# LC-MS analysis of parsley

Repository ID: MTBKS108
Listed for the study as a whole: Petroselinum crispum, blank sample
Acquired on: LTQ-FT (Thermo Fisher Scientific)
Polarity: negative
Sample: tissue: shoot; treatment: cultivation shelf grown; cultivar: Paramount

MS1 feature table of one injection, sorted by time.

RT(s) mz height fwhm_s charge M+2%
2590 595.2244 7.1e4 123 - -
2590 581.3177 3.7e4 141 - -
2608 547.2391 5.4e5 87 - -
2608 393.1767 9.9e4 105 - -
2608 717.2601 7.6e4 191 - -
2608 371.1714 4.4e4 72 - -
2608 413.1451 3.2e4 123 - -
2608 416.1635 2.6e4 72 - -
2626 732.2139 7.2e5 105 1 -
2626 375.1660 2.5e5 90 - -
2626 583.3318 4.5e4 123 - -
2644 453.1976 1.9e5 72 - -
2644 417.1764 1.7e5 105 - -
2644 419.1923 1.7e5 120 - -
2644 513.2543 5.8e4 208 - -
2662 509.2235 6.4e5 84 1 -
2662 967.4323 8.2e4 189 - -
2680 811.1910 3.0e5 66 1 -
2680 697.3653 6.5e4 189 - -
2695 367.1033 1.4e6 45 - -
2695 433.1715 3.5e5 63 - -
2695 387.1660 2.1e5 81 - -
2695 431.1550 1.4e5 63 - -
2695 964.8412 8.6e4 118 - -
2710 469.1350 9.8e6 63 - -
2710 562.0756 7.8e4 118 - -
2710 325.0927 6.0e4 102 - -
2725 517.7213 8.9e4 135 - -
2725 610.5731 6.2e4 102 - -
2725 962.2515 6.0e4 82 - -
2725 667.1504 5.8e4 149 - -
2725 839.1624 4.6e4 100 - -
2744 609.1451 7.0e6 55 - -
2764 769.3832 7.7e4 69 - -
2780 489.1971 2.7e5 122 - -
2780 843.4200 2.5e5 104 - -
2798 639.1557 4.4e6 85 1 9
2798 593.1506 3.4e6 65 1 -
2798 1188.3137 1.2e6 65 - -
2798 465.1979 5.6e5 85 - -
2798 656.1453 2.6e5 65 - -
2798 962.2631 4.2e4 83 - -
2813 573.1803 9.1e4 116 - -
2813 855.3826 5.8e4 67 - -
2829 417.1765 2.2e5 101 - -
2829 415.1608 1.5e5 80 - -
2829 371.1706 9.9e4 96 - -
2860 467.2128 3.5e6 69 - -
2860 519.2138 1.2e5 130 - -
2860 750.2102 7.0e4 145 - -
2875 649.1395 1.3e7 71 1 26
2875 1299.2854 1.1e7 105 - -
2875 605.1503 3.2e6 71 1 -
2875 612.6494 1.1e5 145 - -
2875 843.1045 1.1e5 130 - -
2875 614.7416 1.1e5 69 - -
2875 962.2504 1.1e5 130 - -
2875 562.0755 1.0e5 127 - -
2875 690.9548 9.8e4 146 - -
2875 967.4337 9.2e4 161 - -
2875 560.3242 9.1e4 161 - -
2875 562.9557 8.6e4 145 - -
2875 516.9758 8.5e4 130 - -
2875 1124.1247 8.4e4 132 - -
2875 561.2014 6.6e4 130 - -
2875 518.4688 5.1e4 138 - -
2898 610.5693 5.2e4 211 - -
2898 563.8375 4.6e4 225 - -
2918 1359.3012 4.9e6 47 1 -
2918 1362.3179 6.8e5 47 - -
2918 964.8338 7.7e4 162 - -
2918 748.6495 7.1e4 127 - -
2918 614.1863 6.4e4 162 - -
2934 679.1504 1.2e7 61 1 12
2934 635.1611 1.4e6 61 1 13
2934 846.0782 4.5e4 147 - -
2934 675.7526 4.3e4 73 - -
2959 735.1403 6.8e6 46 1 -
2959 491.2131 3.5e5 209 - -
2959 513.1561 4.9e4 109 - -
2959 695.3465 3.0e4 137 - -
2974 493.2284 1.5e6 73 1 -
2974 821.2135 7.2e5 93 - -
2974 467.2131 2.3e5 61 - -
2974 607.3324 1.3e5 47 - -
2974 565.3235 1.2e5 77 - -
2991 681.3686 1.7e5 48 - -
2991 518.1001 1.3e5 64 - -
3007 473.1089 1.1e6 47 1 -
3007 765.1510 5.2e5 47 1 -
3007 965.3332 1.4e5 63 - -
3007 753.3908 7.2e4 79 - -
3007 225.0615 4.2e4 861 - -
3023 489.1971 1.2e5 95 - -
3023 610.1476 1.8e4 196 - -
3023 269.0876 1.2e4 80 - -
3039 635.2549 1.1e6 80 - -
3039 577.2129 9.6e4 98 - -
3039 605.3168 7.9e4 128 - -
3039 679.3550 4.5e4 145 - -
3055 547.1086 1.6e6 50 - -
3055 503.1188 4.4e5 50 1 -
3055 481.2288 1.9e5 82 1 -
3055 1197.2562 1.5e5 80 - -
3055 691.2513 6.5e4 130 - -
3072 413.1449 1.0e5 160 - -
3072 839.3916 5.3e4 97 - -
3072 767.3746 4.6e4 95 - -
3089 493.2283 1.6e6 97 1 -
3089 575.2677 3.2e4 143 - -
3089 501.2329 2.8e4 254 - -
3089 631.2395 2.3e4 99 - -
3105 469.2282 1.4e7 63 1 5
3105 423.2229 4.5e6 63 1 -
3105 486.2188 7.2e5 63 - -
3105 749.1914 6.5e5 45 1 -
3105 1073.3679 4.5e5 79 - -
3105 917.4588 1.7e5 81 - -
3105 691.1501 9.2e4 45 - -
3105 652.1564 9.0e4 63 - -
3105 843.1075 8.6e4 79 - -
3105 967.4323 8.2e4 45 - -
3105 517.7198 8.2e4 45 - -
3105 1120.6112 6.1e4 163 - -
3105 560.3273 5.8e4 79 - -
3105 959.6927 5.5e4 79 - -
3105 483.0776 3.5e4 135 - -
3120 447.2235 3.1e5 63 - -
3120 535.2394 2.0e5 84 - -
3120 614.7477 3.2e4 135 - -
3134 383.1346 6.8e4 81 - -
3134 567.2283 6.2e4 87 - -
3134 649.3014 2.1e4 87 - -
3152 847.2283 1.3e5 54 - -
3170 625.2732 1.0e5 87 - -
3170 681.1660 3.1e4 72 - -
3170 553.2869 9.5e3 72 - -
3188 645.2576 4.2e4 118 - -
3207 573.2547 1.5e5 73 - -
3225 803.2015 1.4e5 89 1 -
3225 863.3355 1.2e5 73 - -
3225 487.2534 1.4e4 107 - -
3243 993.3576 8.4e4 91 - -
3261 551.3435 4.5e4 124 - -
3278 483.2443 7.3e5 112 1 4
3278 835.2268 3.5e5 66 - -
3278 659.2706 2.1e5 66 - -
3278 437.2390 1.7e5 81 1 -
3294 555.2651 1.0e6 48 - -
3294 573.2547 3.3e4 65 - -
3309 559.1365 6.9e5 48 - -
3309 949.3339 2.7e5 118 1 -
3309 962.2493 2.8e4 65 - -
3309 967.4430 2.0e4 154 - -
3326 995.3743 3.6e5 101 - -
3326 495.2440 6.9e4 65 - -
3326 223.0821 1.3e4 118 - -
3355 615.1712 2.9e7 43 1 8
3370 1173.3068 1.4e7 53 1 -
3370 1029.2663 9.5e5 70 1 22
3370 563.8366 1.0e5 92 - -
3370 1120.6212 9.8e4 75 - -
3370 1124.1304 9.6e4 129 - -
3386 1115.2633 7.8e7 62 1 23
3386 557.1300 3.5e7 62 1 7
3386 513.1402 2.5e6 62 1 -
3386 519.2142 1.7e5 78 - -
3386 750.2116 1.6e5 62 - -
3386 516.9782 1.6e5 62 - -
3386 562.0768 1.5e5 75 - -
3386 962.2602 1.5e5 78 - -
3386 562.9568 1.5e5 109 - -
3386 967.4265 1.4e5 92 - -
3386 964.8363 1.4e5 91 - -
3386 612.6512 1.3e5 75 - -
3386 677.0283 1.2e5 75 - -
3386 748.6425 9.9e4 98 - -
3386 675.7565 9.9e4 62 - -
3386 610.5693 8.7e4 75 - -
3386 560.3231 8.5e4 53 - -
3386 518.8391 7.3e4 91 - -
3386 469.1497 7.0e4 75 - -
3396 959.6742 7.5e4 110 - -
3433 757.4010 3.0e4 85 - -
3453 181.0716 4.8e4 3323 - -
3453 589.3226 3.8e4 69 - -
3453 227.0772 1.5e4 794 - -
3453 179.0559 1.3e4 941 - -
3453 253.0927 9.7e3 503 - -
3471 471.1292 2.3e6 50 1 5
3471 943.2661 4.9e5 85 - -
3471 349.0926 2.5e5 50 - -
3471 973.3400 1.9e4 122 - -
3471 1120.6325 1.4e4 172 - -
3471 677.0314 1.1e4 227 - -
3471 563.8411 8.7e3 103 - -
3485 650.1441 5.4e4 262 1 -
3485 605.1505 4.4e4 120 1 -
3485 357.1912 1.4e4 67 - -
3485 485.2385 1.3e4 121 - -
